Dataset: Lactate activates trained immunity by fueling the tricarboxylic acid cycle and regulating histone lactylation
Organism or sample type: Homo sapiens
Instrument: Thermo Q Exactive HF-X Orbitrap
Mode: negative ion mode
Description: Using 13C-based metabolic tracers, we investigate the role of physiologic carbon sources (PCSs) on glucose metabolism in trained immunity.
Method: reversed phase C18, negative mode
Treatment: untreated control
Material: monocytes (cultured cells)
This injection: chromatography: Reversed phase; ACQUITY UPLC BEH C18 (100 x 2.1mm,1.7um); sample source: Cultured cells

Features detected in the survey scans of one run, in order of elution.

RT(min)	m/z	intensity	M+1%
8.00	151.0616	6.4e3	-
8.00	294.0845	6.1e3	-
8.02	277.1450	1.3e4	18
8.03	397.2248	5.7e3	-
8.03	298.9354	5.4e3	-
8.03	303.1819	5.3e3	-
8.04	243.1969	2.8e4	-
8.04	200.9897	1.7e4	-
8.04	341.1979	4.1e3	-
8.04	294.9099	3.9e3	-
8.05	299.0270	1.0e4	-
8.05	366.9233	4.2e3	-
8.05	218.9638	1.4e4	-
8.05	287.2232	1.1e4	-
8.05	222.8507	6.5e3	-
8.05	241.0726	6.0e3	-
8.05	167.0353	4.8e3	-
8.07	151.0616	6.7e3	-
8.07	208.9350	4.0e3	-
8.07	244.2003	4.0e3	-
8.07	195.9538	3.8e3	-
8.07	283.1109	3.7e4	16
8.07	338.1439	2.9e4	22
8.07	277.1814	1.1e4	-
8.07	187.9736	8.3e3	-
8.07	385.1889	7.3e3	27
8.08	190.9290	5.0e4	-
8.09	345.1845	5.8e3	-
8.10	373.0461	6.7e3	-
8.11	377.1955	8.0e3	-
8.11	239.1657	1.8e4	-
8.11	153.0037	1.2e4	-
8.11	209.1188	8.8e3	-
8.11	392.2528	8.1e3	-
8.11	397.2182	7.4e3	-
8.11	294.9539	5.9e3	-
8.11	289.1814	5.2e3	-
8.11	167.0353	4.6e3	-
8.12	218.9638	1.3e4	-
8.12	179.1083	1.1e4	-
8.13	154.9479	2.2e4	-
8.14	355.1930	7.6e3	-
8.14	313.2388	4.6e4	18
8.14	355.2306	2.4e4	-
8.14	311.2342	1.3e4	-
8.14	396.2011	1.2e4	17
8.14	173.9580	1.2e4	-
8.14	232.9795	7.3e3	-
8.14	311.2098	4.4e3	-
8.15	311.2318	1.3e4	-
8.15	384.8627	4.6e3	-
8.16	377.2593	4.2e3	-
8.16	333.2079	3.1e4	23
8.16	357.2655	5.6e3	-
8.16	286.0257	4.7e3	-
8.17	353.2342	5.5e4	18
8.17	249.1500	3.5e4	14
8.17	380.2143	2.3e4	11
8.17	200.9897	1.6e4	-
8.17	207.0514	1.3e4	-
8.17	284.1331	1.3e4	-
8.17	311.2126	1.3e4	-
8.17	340.1594	7.1e3	-
8.18	174.9566	5.1e4	-
8.18	381.2659	1.9e4	24
8.18	343.2320	6.6e3	-
8.18	341.2342	6.4e3	-
8.18	367.1957	5.1e3	-
8.18	311.2544	4.0e3	-
8.18	341.1800	3.9e3	-
8.18	241.1814	2.5e4	14
8.18	263.1656	1.5e4	-
8.19	349.2029	3.5e4	21
8.19	387.1951	2.8e4	24
8.19	397.2249	1.9e4	26
8.19	265.1812	8.4e3	-
8.19	237.1501	4.3e3	-
8.20	259.1918	1.2e4	-
8.20	289.1814	5.3e3	-
8.20	188.9710	5.0e3	-
8.20	184.0620	4.2e3	-
8.21	291.1970	7.5e3	-
8.21	345.2114	5.9e3	-
8.21	285.1266	3.9e3	-
8.22	283.1531	4.1e4	16
8.22	323.2235	2.3e4	20
8.22	345.1846	1.8e4	-
8.22	300.1434	1.2e4	-
8.22	351.1409	9.4e3	-
8.22	337.1193	8.3e3	-
8.22	347.1817	6.6e3	-
8.23	327.2184	2.7e4	23
8.23	315.1372	1.4e4	-
8.23	283.1919	1.3e4	24
8.23	168.9635	8.6e3	-
8.23	273.1243	7.9e3	-
8.23	367.1666	5.0e3	-
8.23	371.2004	1.4e4	38
8.23	167.0354	5.1e3	-
8.24	305.1765	8.6e3	29
8.24	265.1483	5.8e3	-
8.25	335.1507	1.1e4	-
8.25	358.2111	6.9e3	-
8.25	396.1857	5.7e3	-
8.26	195.1395	1.1e4	-
8.26	390.2405	8.4e3	-
8.26	315.2545	5.7e3	-
8.28	285.2076	4.3e4	17
8.28	377.2596	5.7e3	-
8.28	303.1609	5.3e3	-
8.28	225.1500	4.8e3	-
8.29	279.1970	2.9e4	19
8.29	377.1954	2.3e4	22
8.29	267.1142	2.2e4	15
8.29	209.1188	2.0e4	13
8.29	324.1436	1.6e4	-
8.29	287.2232	7.7e3	-
8.29	375.1409	7.5e3	-
8.29	297.1243	7.0e3	-
8.29	307.1534	4.3e4	15
8.29	284.1661	7.0e3	-
8.29	353.1801	5.7e3	-
8.29	355.1930	5.0e3	-
8.30	347.2003	5.8e4	22
8.30	277.1814	4.0e4	17
8.30	301.1815	2.6e4	20
8.30	277.1450	2.0e4	17
8.30	265.1813	1.9e4	15
8.30	248.0804	1.7e4	27
8.30	369.1822	1.5e4	26
8.30	213.1501	7.7e3	-
8.30	397.1974	7.4e3	-
8.30	352.1597	6.4e3	-
8.30	155.0287	4.8e3	-
8.30	394.1701	4.7e3	-
8.30	297.2077	4.1e3	-
8.31	355.2306	2.4e4	23
8.31	395.2001	2.1e4	-
8.31	396.2017	1.3e4	13
8.31	374.2193	5.4e3	-
8.31	391.1956	4.9e3	-
8.32	387.1951	4.9e4	22
8.32	397.2244	3.8e4	20
8.32	395.2449	1.9e4	30
8.32	306.1753	5.5e3	-
8.33	291.1607	3.4e4	-
8.33	398.2014	6.0e3	-
8.35	171.1396	1.2e4	-
8.36	351.2185	3.0e4	-
8.36	200.9897	1.8e4	-
8.36	243.1969	1.3e4	-
8.36	292.1640	5.6e3	-
8.36	349.2159	5.6e3	-
8.36	345.2113	5.1e3	-
8.37	267.1969	5.0e4	16
8.37	257.1763	6.7e3	-
8.37	250.1817	5.8e3	-
8.37	295.1833	5.0e3	-
8.38	165.9795	3.4e4	-
8.38	365.1979	1.7e4	21
8.38	379.2783	1.6e4	-
8.38	284.1331	8.4e3	-
8.38	174.0025	7.2e3	-
8.38	355.1691	7.2e3	-
8.38	352.2218	5.7e3	-
8.38	378.9190	5.4e3	-
8.38	289.1814	4.6e3	-
8.38	235.1344	4.5e3	-
8.38	362.9417	4.4e3	-
8.39	277.1450	3.0e4	20
8.39	379.2797	2.0e4	-
8.39	299.0270	9.7e3	-
8.39	345.0327	9.4e3	-
8.39	311.2024	6.6e3	-
8.40	330.0158	1.5e4	-
8.40	317.1765	1.3e4	22
8.40	293.2127	1.2e4	-
8.40	332.0128	4.3e3	-
8.41	274.1851	1.1e4	-
8.41	367.1921	9.8e3	-
8.41	281.2127	5.5e3	-
8.41	353.1533	4.7e3	-
8.42	309.1536	3.3e4	19
8.42	289.0875	1.6e4	20
8.43	319.1921	4.3e4	19
8.43	325.2391	1.8e4	22
8.43	251.1656	1.1e4	23
8.43	285.1863	7.3e3	-
8.43	308.1000	5.7e3	-
8.43	249.1500	5.0e4	16
8.43	333.2079	4.7e4	21
8.43	357.2080	2.7e4	-
8.43	371.1850	1.2e4	25
8.43	208.0983	1.1e4	-
8.43	207.1759	7.1e3	-
8.43	167.0354	5.1e3	-
8.44	347.1848	4.3e4	16
8.44	371.2447	2.3e4	23
8.44	209.1187	9.8e3	-
8.44	261.1863	7.3e3	-
